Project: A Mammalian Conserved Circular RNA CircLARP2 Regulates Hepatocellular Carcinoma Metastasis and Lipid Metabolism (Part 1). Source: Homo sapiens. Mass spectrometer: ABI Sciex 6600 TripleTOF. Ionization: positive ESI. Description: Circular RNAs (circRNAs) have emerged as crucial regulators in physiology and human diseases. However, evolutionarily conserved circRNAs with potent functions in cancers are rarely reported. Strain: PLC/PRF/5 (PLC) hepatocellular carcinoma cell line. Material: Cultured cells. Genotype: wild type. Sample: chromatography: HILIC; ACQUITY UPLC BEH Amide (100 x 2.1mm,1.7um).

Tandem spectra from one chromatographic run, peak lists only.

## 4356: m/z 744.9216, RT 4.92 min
ProductMz         RelativeIntensity
646.957           13.05
646.929           13.05
548.966           100.00
491.922           24.48
488.940           6.52
487.934           6.52
450.982           71.39
449.023           30.93
448.991           18.03
447.034           9.79
447.010           13.05
446.986           6.52
393.950           37.60
393.922           31.93
391.936           21.84
389.955           13.05
353.026           6.52
353.013           6.52
351.038           19.74
351.004           6.52
349.043           24.32
295.950           57.28
293.969           30.15
291.975           20.98
234.911           6.52
195.990           9.79
193.992           16.32
136.943           6.52

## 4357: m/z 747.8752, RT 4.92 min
ProductMz         RelativeIntensity
589.876           34.50
551.966           2.51
491.906           100.00
453.950           4.64
397.122           2.51
393.922           48.78
332.884           2.51
295.953           21.57
257.995           4.75
242.077           2.51

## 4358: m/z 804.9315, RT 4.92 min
ProductMz         RelativeIntensity
706.895           4.47
646.936           92.58
644.953           4.47
609.049           4.47
608.907           4.47
589.913           6.71
589.876           18.09
589.855           13.51
551.947           4.47
548.969           100.00
511.031           6.71
510.987           4.47
491.900           51.66
453.971           4.47
453.929           4.47
450.982           50.78
413.022           6.71
413.010           6.71
393.920           34.33
389.933           4.47
332.889           6.71
295.940           15.43
291.989           6.71
291.968           6.71
257.982           4.47
234.913           6.71
194.008           4.47
136.933           2.24

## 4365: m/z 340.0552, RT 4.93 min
ProductMz         RelativeIntensity
279.989           60.01
279.970           39.99
279.956           20.00
257.984           60.01
242.077           39.99
242.018           79.98
241.985           20.00
183.016           100.00
173.923           20.00
138.066           20.00
137.072           20.00
123.046           20.00
86.906            20.00

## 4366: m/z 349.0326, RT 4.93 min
ProductMz         RelativeIntensity
193.994           100.00
193.408           7.72

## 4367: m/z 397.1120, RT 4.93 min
ProductMz         RelativeIntensity
298.946           8.33
279.975           16.66
279.954           16.66
257.995           41.67
257.977           25.00
242.083           41.67
242.004           8.33
194.000           33.33
183.008           100.00
182.049           8.33
178.024           8.33
136.936           8.33

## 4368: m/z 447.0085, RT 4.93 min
ProductMz         RelativeIntensity
193.996           100.00

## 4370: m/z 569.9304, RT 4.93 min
ProductMz         RelativeIntensity
373.983           13.24
316.923           2.44
291.984           11.95
275.994           15.66
257.995           2.44
234.920           9.86
218.944           8.48
193.996           100.00
178.020           2.44
176.875           3.05
136.939           9.20

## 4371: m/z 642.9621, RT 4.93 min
ProductMz         RelativeIntensity
447.001           13.07
389.950           6.80
349.035           49.61
291.975           42.68
234.905           2.98
193.996           100.00
136.943           2.98

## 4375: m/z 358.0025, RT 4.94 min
ProductMz         RelativeIntensity
341.082           4.36
297.946           100.00
295.948           17.44
259.990           17.44
259.979           8.72
257.989           8.72
257.982           8.72
201.928           4.36
193.996           68.21
191.904           8.72
191.890           4.36
189.894           4.36
178.022           17.44
177.878           8.72
176.869           13.09
136.939           8.72
40.960            17.44

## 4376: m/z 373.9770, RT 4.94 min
ProductMz         RelativeIntensity
193.994           100.00
178.026           13.50
136.936           10.21

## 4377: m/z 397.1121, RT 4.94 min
ProductMz         RelativeIntensity
298.953           39.38
298.934           13.12
296.945           13.12
279.980           26.25
257.986           100.00
242.079           65.62
242.061           26.25
242.020           39.38
193.994           26.25
183.008           76.27
178.020           26.25
136.933           13.12

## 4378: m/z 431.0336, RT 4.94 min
ProductMz         RelativeIntensity
234.920           5.71
193.996           5.50
136.938           100.00

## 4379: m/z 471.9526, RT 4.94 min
ProductMz         RelativeIntensity
276.013           2.16
275.994           3.60
193.998           100.00
178.024           4.49
136.944           10.78

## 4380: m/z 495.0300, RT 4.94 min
ProductMz         RelativeIntensity
397.052           4.11
298.958           8.22
297.948           8.22
296.964           8.22
296.935           4.11
295.955           28.17
295.931           16.35
279.975           37.48
279.096           4.11
257.995           100.00
242.072           39.43
242.024           16.44
242.018           16.44
242.000           8.22
201.934           4.11
193.993           58.79
183.029           4.11
183.006           42.26
178.024           12.33
176.873           8.22

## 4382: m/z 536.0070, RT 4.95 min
ProductMz         RelativeIntensity
377.942           8.41
339.998           2.10
296.949           2.10
295.950           100.00
281.968           2.10
281.062           2.10
281.044           4.21
279.982           27.17
279.101           2.10
257.998           91.16
257.190           2.10
242.077           81.93
242.018           6.30
242.004           6.30
238.928           2.10
234.933           2.10
234.918           2.10
221.085           2.10
196.000           2.10
194.004           2.10
193.991           2.10
183.003           29.22
178.024           2.10
176.888           2.10
176.877           6.30
138.936           4.21
136.939           10.51
136.929           2.10

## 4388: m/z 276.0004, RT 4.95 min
ProductMz         RelativeIntensity
193.998           100.00
178.028           68.85
136.077           17.21
123.035           17.21
119.043           34.42
95.045            34.42
94.928            17.21
91.054            34.42
77.034            17.21

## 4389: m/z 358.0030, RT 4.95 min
ProductMz         RelativeIntensity
297.946           11.21
295.936           2.80
259.981           8.40
257.986           8.40
201.916           2.80
193.998           100.00
178.017           32.08
176.871           8.40
149.937           2.80
136.938           8.40
40.962            11.21

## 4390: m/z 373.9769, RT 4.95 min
ProductMz         RelativeIntensity
193.998           100.00
178.020           11.80
136.939           6.78

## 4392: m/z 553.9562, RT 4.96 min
ProductMz         RelativeIntensity
373.978           2.44
373.965           2.44
358.000           3.76
297.943           3.08
295.945           3.71
291.980           6.38
276.006           14.21
257.993           3.80
234.915           3.59
218.944           7.57
193.996           100.00
178.020           6.27
136.941           10.36

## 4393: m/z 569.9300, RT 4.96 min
ProductMz         RelativeIntensity
373.984           11.00
316.920           2.28
291.968           12.94
275.997           10.14
234.913           7.21
218.940           3.04
193.998           100.00
178.026           3.49
136.941           11.94

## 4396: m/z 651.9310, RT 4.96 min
ProductMz         RelativeIntensity
493.900           2.37
456.003           4.15
455.979           3.16
395.914           3.95
393.937           3.95
393.912           2.37
389.956           4.79
389.922           2.37
373.973           70.65
358.002           33.79
332.902           2.37
316.915           12.93
300.937           3.16
297.948           3.95
295.960           4.77
291.970           23.96
275.999           27.15
242.077           2.37
234.913           10.04
218.944           8.78
193.998           100.00
178.024           3.95
136.936           8.70

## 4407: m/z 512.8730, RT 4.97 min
ProductMz         RelativeIntensity
316.910           4.03
234.913           35.30
218.944           28.91
194.004           4.93
193.991           11.71
178.020           2.42
136.936           100.00

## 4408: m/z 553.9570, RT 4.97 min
ProductMz         RelativeIntensity
412.015           3.06
373.986           5.11
373.973           3.06
358.008           6.08
330.034           2.04
316.913           2.04
297.963           2.04
291.987           5.11
276.002           12.55
260.024           2.04
248.022           2.04
242.096           2.04
234.918           6.78
226.100           11.43
226.048           2.04
225.963           3.06
218.934           5.11
209.999           2.04
193.996           100.00
178.022           13.64
176.871           3.06
167.027           4.08
136.941           14.29

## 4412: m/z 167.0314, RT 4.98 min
ProductMz         RelativeIntensity
84.915            100.00

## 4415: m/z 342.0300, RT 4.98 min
ProductMz         RelativeIntensity
281.956           2.37
259.997           2.37
183.001           2.37
178.022           100.00
176.878           2.37
176.867           2.37
175.938           2.37
162.055           25.44
144.042           2.37
136.947           2.37
122.076           7.12
122.069           9.50
120.964           2.37
40.961            11.87

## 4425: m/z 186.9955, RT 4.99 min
ProductMz         RelativeIntensity
104.999           100.00
104.674           5.76

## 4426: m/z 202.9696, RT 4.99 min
ProductMz         RelativeIntensity
40.887            100.00

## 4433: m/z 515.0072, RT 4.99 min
ProductMz         RelativeIntensity
268.996           100.00
186.995           79.74
104.992           14.72

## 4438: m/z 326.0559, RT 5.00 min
ProductMz         RelativeIntensity
162.054           100.00
40.961            2.38
